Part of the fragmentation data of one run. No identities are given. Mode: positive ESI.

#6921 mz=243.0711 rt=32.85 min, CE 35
193.105 45
197.250 124
199.173 52
202.025 322
207.264 100
211.259 50
215.032 64
225.040 999
235.067 89
235.913 63

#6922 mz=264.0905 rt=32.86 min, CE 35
179.973 19
208.103 11
217.919 26
220.117 11
236.091 17
236.932 15
246.204 28
248.966 999
250.136 20
250.987 14

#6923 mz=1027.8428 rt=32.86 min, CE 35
518.083 94
535.365 73
684.286 76
834.082 187
850.253 171
851.227 999
859.289 118
860.246 688
997.805 87
1009.180 98

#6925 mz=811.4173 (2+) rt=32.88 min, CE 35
666.477 107
680.098 447
681.006 89
722.686 120
736.564 999
737.486 199
787.875 97
788.571 121
1164.535 146
1165.568 119

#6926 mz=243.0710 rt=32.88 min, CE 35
183.055 46
193.137 54
197.195 144
200.962 60
201.897 267
207.089 55
211.133 77
214.807 109
225.271 999
234.842 146

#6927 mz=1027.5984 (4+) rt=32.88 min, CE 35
518.071 146
657.740 98
683.081 108
834.280 211
850.473 178
851.323 999
860.159 410
1234.737 200
1270.398 132
1397.744 181

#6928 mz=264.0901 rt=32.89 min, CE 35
181.233 14
217.964 21
236.014 26
246.291 28
248.992 999
250.308 12
251.149 26
259.978 17

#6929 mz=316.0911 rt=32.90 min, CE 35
132.053 75
133.072 16
223.282 133
261.133 34
274.849 20
279.232 249
288.146 18
297.243 999
298.260 115
307.054 23

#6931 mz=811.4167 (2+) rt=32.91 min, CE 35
666.034 110
680.061 474
681.047 102
722.662 108
736.588 999
737.508 183
788.139 199
801.869 76
1164.574 133
1165.560 114

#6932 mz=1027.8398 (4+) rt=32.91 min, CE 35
850.120 242
851.269 999
859.760 352
860.643 118
1009.267 121
1234.870 219
1270.497 104
1320.646 231
1397.885 143
1454.308 126

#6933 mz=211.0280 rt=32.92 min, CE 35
155.130 120
167.091 93
170.044 67
182.125 145
183.120 132
190.146 266
193.195 138
195.008 999
196.253 83
196.951 83

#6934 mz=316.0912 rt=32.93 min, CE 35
132.149 55
133.120 23
222.182 21
241.262 304
261.216 37
273.152 28
279.232 240
280.288 27
297.253 999
298.360 91

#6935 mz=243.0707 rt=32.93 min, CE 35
183.230 33
193.012 42
197.168 148
201.951 317
207.131 56
211.196 33
219.960 35
222.204 54
225.157 999
234.802 177

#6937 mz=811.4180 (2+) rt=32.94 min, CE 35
666.054 116
680.130 514
722.600 115
736.578 999
737.498 210
788.102 182
793.200 78
1065.504 84
1164.547 168
1165.519 128

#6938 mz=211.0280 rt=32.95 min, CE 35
109.089 104
141.117 92
166.947 95
183.232 116
190.151 71
193.196 230
194.067 86
195.119 999
196.951 163
202.077 114

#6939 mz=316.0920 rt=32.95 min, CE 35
240.304 78
241.290 251
242.307 51
261.215 57
262.319 55
269.289 40
279.223 477
280.275 86
297.289 999
298.307 190

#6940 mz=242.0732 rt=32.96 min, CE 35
185.961 229
189.804 149
201.003 447
203.978 524
209.893 161
214.099 566
221.229 556
224.117 999
231.087 208
233.197 244

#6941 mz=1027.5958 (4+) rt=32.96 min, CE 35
675.351 67
684.242 110
696.360 148
834.180 79
850.334 203
851.277 999
860.232 186
1154.439 86
1234.348 181
1235.281 108

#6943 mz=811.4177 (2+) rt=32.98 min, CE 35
666.120 208
679.831 447
680.560 424
722.651 226
736.387 999
737.054 871
788.181 293
1065.450 132
1164.529 243
1165.474 168

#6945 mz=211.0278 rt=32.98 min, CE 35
141.028 56
175.175 68
182.073 112
183.079 60
190.161 150
193.217 292
194.101 76
195.109 999
196.240 85
197.130 69

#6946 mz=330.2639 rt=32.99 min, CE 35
256.257 23
266.232 41
270.282 299
276.288 39
284.200 60
286.344 22
288.821 186
294.368 125
306.813 41
312.263 999

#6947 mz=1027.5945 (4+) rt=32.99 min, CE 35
683.147 132
833.454 129
834.407 155
850.279 372
851.210 999
852.252 83
858.977 83
860.117 134
1234.889 143
1397.970 103

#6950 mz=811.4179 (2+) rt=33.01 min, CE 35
666.090 205
679.855 497
680.532 439
722.653 217
736.376 999
737.052 853
788.048 239
793.224 158
1164.472 269
1165.514 180

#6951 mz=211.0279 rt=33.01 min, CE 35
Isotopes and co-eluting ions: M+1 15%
131.106 72
141.100 76
179.175 74
182.062 230
183.073 88
190.097 242
193.024 470
194.907 999
196.170 142
201.968 112

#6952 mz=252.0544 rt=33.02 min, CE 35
205.181 104
207.151 445
210.939 999
212.946 94
224.077 105
229.081 151
234.023 287
235.159 180
236.010 137
244.194 398

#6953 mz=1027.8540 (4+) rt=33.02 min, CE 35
519.157 73
684.106 103
727.412 134
834.279 112
850.159 203
851.200 999
851.891 72
859.220 80
860.148 145
903.327 93

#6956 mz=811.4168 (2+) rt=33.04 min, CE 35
666.094 135
680.067 436
680.989 102
722.605 121
736.570 999
737.495 188
787.836 105
788.586 113
1164.526 170
1165.621 97

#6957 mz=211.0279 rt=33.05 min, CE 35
126.872 73
141.168 78
166.802 63
168.993 113
179.100 122
182.139 70
182.947 79
193.096 400
195.070 999
197.072 122

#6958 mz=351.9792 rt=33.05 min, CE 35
277.094 287
281.078 193
295.915 246
304.967 219
311.165 359
323.948 400
333.173 823
334.254 570
335.991 999
336.979 681

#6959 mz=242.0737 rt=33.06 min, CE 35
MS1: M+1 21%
157.050 338
167.196 285
169.092 370
195.012 363
201.221 575
204.123 549
214.112 342
224.093 999
225.261 276
227.194 476

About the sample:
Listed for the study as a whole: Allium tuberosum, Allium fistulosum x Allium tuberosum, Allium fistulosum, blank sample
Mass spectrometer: LTQ-FT (Thermo Fisher Scientific)
Sample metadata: tissue: leaf; organism: Allium fistulosum x Allium tuberosum; cultivar: Nakamidori
Project: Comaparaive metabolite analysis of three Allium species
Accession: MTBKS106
